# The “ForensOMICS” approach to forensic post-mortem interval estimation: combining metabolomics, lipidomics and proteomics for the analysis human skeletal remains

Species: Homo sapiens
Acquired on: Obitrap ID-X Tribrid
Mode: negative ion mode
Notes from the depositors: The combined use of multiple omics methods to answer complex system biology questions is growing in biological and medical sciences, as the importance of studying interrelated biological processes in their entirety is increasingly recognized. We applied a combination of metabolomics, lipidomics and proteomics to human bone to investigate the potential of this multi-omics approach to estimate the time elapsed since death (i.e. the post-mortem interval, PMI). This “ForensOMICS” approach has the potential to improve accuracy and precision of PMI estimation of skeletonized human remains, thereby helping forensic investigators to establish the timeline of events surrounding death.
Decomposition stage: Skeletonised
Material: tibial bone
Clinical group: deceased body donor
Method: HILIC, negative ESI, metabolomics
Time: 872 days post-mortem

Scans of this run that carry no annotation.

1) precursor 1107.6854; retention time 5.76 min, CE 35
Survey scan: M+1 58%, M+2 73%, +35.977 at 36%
#m/z (Th),Abundance
108.9400,19
119.8664,18
122.0709,23
372.3390,32
396.7155,33
887.0018,34
1021.5471,41
1071.7041,100

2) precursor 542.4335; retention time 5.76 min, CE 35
#m/z (Th),Abundance
87.1024,80
217.1664,76
286.9637,100
302.9903,84

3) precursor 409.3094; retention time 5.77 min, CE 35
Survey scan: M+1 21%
#m/z (Th),Abundance
70.9128,3
148.8371,3
357.7286,3
389.6990,3
409.3092,100

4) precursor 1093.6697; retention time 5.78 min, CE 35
#m/z (Th),Abundance
138.9589,64
211.9668,76
224.7705,81
272.1163,89
523.2446,82
619.7313,100
993.2740,94
1057.6995,99

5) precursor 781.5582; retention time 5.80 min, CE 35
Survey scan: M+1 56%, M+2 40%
#m/z (Th),Abundance
94.8761,4
94.9068,4
98.8973,5
103.1316,4
141.9478,7
198.8453,7
227.8891,8
258.1162,7
502.4359,39
520.4461,36
550.4543,9
608.2344,10
645.3801,9
661.9015,9
745.5823,100
781.5582,69

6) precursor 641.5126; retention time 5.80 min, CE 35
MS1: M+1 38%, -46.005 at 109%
#m/z (Th),Abundance
104.8512,4
159.8882,4
171.7947,4
195.1380,53
336.1285,4
387.7088,4
398.1453,4
463.2721,47
505.3197,34
595.3690,45
641.5136,100

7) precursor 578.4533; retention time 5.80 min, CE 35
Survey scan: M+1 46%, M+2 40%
#m/z (Th),Abundance
87.1184,27
113.8509,25
132.9101,33
148.1566,27
265.0112,26
542.4783,100
578.4576,50

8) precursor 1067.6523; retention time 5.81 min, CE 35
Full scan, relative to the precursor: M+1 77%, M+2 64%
#m/z (Th),Abundance
105.0865,4
192.0916,7
271.7213,7
312.0282,8
390.1764,10
399.3151,7
412.1755,7
505.8932,9
615.8563,8
912.6529,8
987.6518,32
1031.6750,100
1057.1215,8

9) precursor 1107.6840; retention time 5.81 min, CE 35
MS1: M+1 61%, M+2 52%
#m/z (Th),Abundance
128.0853,5
231.2081,8
341.8774,9
418.2073,10
484.2271,9
835.5231,11
884.7263,9
1027.6788,33
1053.7000,8
1071.7065,100

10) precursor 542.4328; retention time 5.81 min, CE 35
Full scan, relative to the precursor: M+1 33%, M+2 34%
#m/z (Th),Abundance
114.1231,77
206.9596,68
210.0893,81
279.0212,80
485.9701,100
493.0349,91

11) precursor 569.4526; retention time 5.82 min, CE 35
#m/z (Th),Abundance
116.0339,6
120.9004,6
168.1763,5
169.0330,5
174.2181,7
245.9713,6
271.3292,6
391.2328,100
416.0487,6
429.1690,7
513.4386,6
523.3301,54
523.4539,8

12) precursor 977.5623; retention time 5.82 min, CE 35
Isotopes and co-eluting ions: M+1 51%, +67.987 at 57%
#m/z (Th),Abundance
98.9355,24
106.9526,30
112.9848,100
124.9357,33
124.9855,41
149.1012,35
163.9382,38
165.8994,42
199.7903,50
257.1497,53
297.0776,52
302.9844,46
644.0924,51
644.7549,53
734.8608,50
778.0989,48
830.2079,62
880.9100,53

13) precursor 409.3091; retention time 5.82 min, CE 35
#m/z (Th),Abundance
67.2248,9
79.3577,8
92.2576,8
93.6988,7
100.6539,9
103.6683,10
135.5406,9
137.3151,9
152.2834,8
173.3997,26
173.4091,94
177.7506,9
187.8595,11
200.7887,9
202.4928,9
409.3095,100

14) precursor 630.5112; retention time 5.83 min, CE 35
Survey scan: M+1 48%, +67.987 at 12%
#m/z (Th),Abundance
123.9450,1
123.9555,1
147.1874,1
157.9533,2
165.0610,1
166.1431,1
201.9371,1
311.7499,1
316.0723,1
361.2396,4
382.9360,1
457.0617,1
630.5113,100

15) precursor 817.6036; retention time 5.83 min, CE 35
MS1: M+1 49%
#m/z (Th),Abundance
93.0500,4
113.1406,5
117.1060,5
122.1597,5
130.0862,8
175.8192,8
219.8380,6
250.3028,7
275.8019,7
278.8835,8
425.3691,7
514.4368,23
523.8750,9
528.4550,9
532.4477,19
546.4604,13
562.4551,13
771.5977,100

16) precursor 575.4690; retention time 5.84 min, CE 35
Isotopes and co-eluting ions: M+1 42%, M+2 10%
#m/z (Th),Abundance
74.0358,58
231.1827,62
254.0269,59
293.7062,58
304.9126,100
368.0977,80
440.7922,61

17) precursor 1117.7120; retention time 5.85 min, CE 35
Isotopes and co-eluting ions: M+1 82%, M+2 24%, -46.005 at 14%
#m/z (Th),Abundance
109.9202,6
116.0635,4
235.0483,7
311.0266,7
403.7350,8
518.7700,8
629.1498,8
644.1457,7
679.9996,8
1027.6807,44
1071.7065,100

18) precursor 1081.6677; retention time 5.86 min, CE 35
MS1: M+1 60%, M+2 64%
#m/z (Th),Abundance
108.1474,3
154.9792,5
172.1078,5
418.2085,12
467.2267,8
536.2458,12
1001.6660,44
1045.6910,100

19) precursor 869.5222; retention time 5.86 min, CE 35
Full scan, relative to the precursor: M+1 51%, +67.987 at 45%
#m/z (Th),Abundance
112.9850,100
117.8806,28
119.0782,25
129.0147,33
169.9665,31
317.6962,38
361.2968,47
365.6887,50
427.6929,48
673.5267,69
803.3954,44
860.4431,56

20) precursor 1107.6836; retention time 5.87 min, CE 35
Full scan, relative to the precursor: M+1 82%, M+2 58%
#m/z (Th),Abundance
119.0779,2
119.0820,3
128.0099,2
172.1083,4
195.9242,3
198.1759,3
204.0895,3
214.1188,4
215.0795,3
232.1080,4
314.0939,3
418.2077,12
423.2327,3
536.2505,8
677.3288,8
756.0357,3
1027.6821,50
1071.5754,6
1071.7072,100
1071.8149,3
1107.6915,4

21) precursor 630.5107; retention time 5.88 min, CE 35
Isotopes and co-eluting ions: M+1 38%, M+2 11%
#m/z (Th),Abundance
87.9372,2
119.0963,2
127.9268,2
204.9899,2
216.9998,3
234.1096,2
361.2415,3
630.5112,100

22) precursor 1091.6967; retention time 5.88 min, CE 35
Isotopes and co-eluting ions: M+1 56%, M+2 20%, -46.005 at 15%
#m/z (Th),Abundance
106.9670,2
123.9991,3
129.0421,3
169.1600,4
185.8375,4
207.9723,4
224.9802,5
244.8978,4
310.7878,4
382.7520,4
385.1911,4
418.2064,11
421.4212,4
536.2489,7
539.0833,4
558.3380,5
633.3562,5
677.3274,9
691.9146,4
947.9396,5
983.6508,6
1001.6646,39
1045.6897,100
1046.6906,5

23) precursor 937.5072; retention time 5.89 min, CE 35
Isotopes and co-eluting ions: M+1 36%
#m/z (Th),Abundance
94.0480,63
103.9439,64
108.0113,52
112.9849,61
200.8707,90
236.1376,97
287.3177,100

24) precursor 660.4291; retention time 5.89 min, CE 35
#m/z (Th),Abundance
130.1184,12
138.0663,12
195.1947,11
198.0654,10
225.1847,22
239.2008,45
241.2161,42
377.2377,12
386.2722,11
399.9675,11
438.2589,13
464.2893,13
480.2948,33
481.2981,30
482.2966,87
575.4705,11
614.3926,100

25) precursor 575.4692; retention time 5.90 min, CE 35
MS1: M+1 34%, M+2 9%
#m/z (Th),Abundance
79.9568,2
109.8491,1
113.1032,1
197.7941,1
206.2617,1
218.8534,1
294.0516,1
347.2243,2
397.7773,1
406.3256,1
575.4692,100

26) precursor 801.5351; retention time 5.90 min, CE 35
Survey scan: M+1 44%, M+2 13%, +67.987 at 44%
#m/z (Th),Abundance
95.0589,18
95.8702,21
112.9850,100
140.1295,32
220.0777,34
673.5269,73
798.7461,42

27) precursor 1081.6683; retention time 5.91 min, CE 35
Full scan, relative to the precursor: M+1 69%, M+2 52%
#m/z (Th),Abundance
164.0706,3
172.1080,3
214.1187,5
320.1588,3
418.2071,13
452.1518,2
467.2292,2
536.2488,8
677.3271,10
721.3535,4
983.6533,5
1001.6650,39
1027.6826,2
1045.5613,3
1045.6907,100
1045.8225,3
1081.6694,5

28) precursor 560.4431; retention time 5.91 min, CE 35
#m/z (Th),Abundance
110.9934,9
112.9849,45
115.0501,9
118.1377,10
280.7548,8
295.2262,100
379.2290,9
491.6980,8
495.8199,9
524.4656,41
543.4766,38
544.8546,8
560.4417,32

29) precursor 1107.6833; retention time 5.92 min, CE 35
#m/z (Th),Abundance
164.0701,3
193.8014,3
201.1495,3
214.1186,4
217.1474,3
224.1542,3
266.8004,4
292.9232,3
418.2064,9
471.1586,4
536.2493,9
677.3268,7
840.2872,4
1027.6808,41
1071.7064,100
1107.6675,5

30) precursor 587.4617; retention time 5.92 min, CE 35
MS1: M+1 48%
#m/z (Th),Abundance
112.9851,100
441.8575,94
464.1302,95

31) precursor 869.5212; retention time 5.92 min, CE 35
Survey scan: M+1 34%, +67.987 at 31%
#m/z (Th),Abundance
91.0029,25
99.9336,29
110.0934,31
111.0252,32
112.9849,100
136.1552,41
156.0337,38
198.1179,47
199.9566,45
227.8880,47
244.9023,51
274.0055,47
358.1597,46
408.0547,48
462.0085,62
475.3431,53
510.3528,53
701.5820,51
707.6893,54

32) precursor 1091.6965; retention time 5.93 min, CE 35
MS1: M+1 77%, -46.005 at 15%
#m/z (Th),Abundance
120.8362,2
134.9981,2
145.0574,2
172.1080,5
178.0454,3
197.0202,3
214.1184,5
232.2738,3
418.2073,10
535.0667,3
536.2501,10
572.0541,3
578.0493,3
677.3289,8
721.3561,4
726.1281,4
792.7076,3
946.1265,3
1001.6646,41
1045.6896,100
1074.2839,4

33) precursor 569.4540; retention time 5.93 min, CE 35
#m/z (Th),Abundance
93.9121,7
151.1757,6
172.9891,6
249.0229,8
391.2326,100
514.6130,7
523.3299,59
539.2844,7

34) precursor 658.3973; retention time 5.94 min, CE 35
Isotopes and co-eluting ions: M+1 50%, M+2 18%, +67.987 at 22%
#m/z (Th),Abundance
83.9283,15
204.0397,15
239.2004,19
275.3018,15
277.3037,18
289.9949,15
292.7384,13
375.2355,17
382.8288,14
480.2946,35
481.2985,51
482.2964,100
614.3933,92

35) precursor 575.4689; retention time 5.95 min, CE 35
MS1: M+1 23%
#m/z (Th),Abundance
76.0783,4
139.9154,4
309.8964,4
575.4694,100

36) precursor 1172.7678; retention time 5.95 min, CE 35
#m/z (Th),Abundance
109.9194,3
130.1491,4
190.0395,5
207.8097,5
213.1232,5
288.7320,5
346.3302,6
350.9691,5
497.3063,16
506.7849,6
546.3267,6
598.7392,7
615.3478,17
693.4421,6
770.4446,12
791.7778,6
1092.7638,100
1136.7892,41

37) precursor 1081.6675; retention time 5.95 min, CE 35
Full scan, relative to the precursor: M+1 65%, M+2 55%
#m/z (Th),Abundance
150.9797,2
164.0704,3
172.1080,4
203.0786,2
214.1185,6
215.0807,3
404.1930,4
418.2068,10
483.7350,3
536.2490,10
559.9731,3
677.3274,7
721.3557,4
983.6531,4
1001.6641,42
1045.6906,100
1081.6620,5

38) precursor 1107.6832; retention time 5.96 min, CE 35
#m/z (Th),Abundance
104.0482,5
207.0435,11
287.0447,11
294.8604,9
344.2251,12
475.5027,10
491.2838,11
509.1418,9
590.9006,10
639.4185,12
677.3237,12
1027.6802,33
1071.7063,100

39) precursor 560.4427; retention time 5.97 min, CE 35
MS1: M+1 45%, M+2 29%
#m/z (Th),Abundance
93.0317,17
101.9123,15
112.9849,100
125.0827,15
147.0746,16
188.9207,15
190.0426,13
215.7765,17
260.8908,14
295.2263,90
524.4674,21
543.4774,45
560.4449,38

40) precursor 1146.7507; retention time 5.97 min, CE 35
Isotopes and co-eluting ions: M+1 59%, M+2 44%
#m/z (Th),Abundance
207.9584,5
319.8065,7
355.1976,5
406.4226,6
444.1851,6
448.9600,6
497.3076,17
522.7230,6
544.7102,7
615.3509,9
770.4441,8
1066.7482,100
1110.7754,38
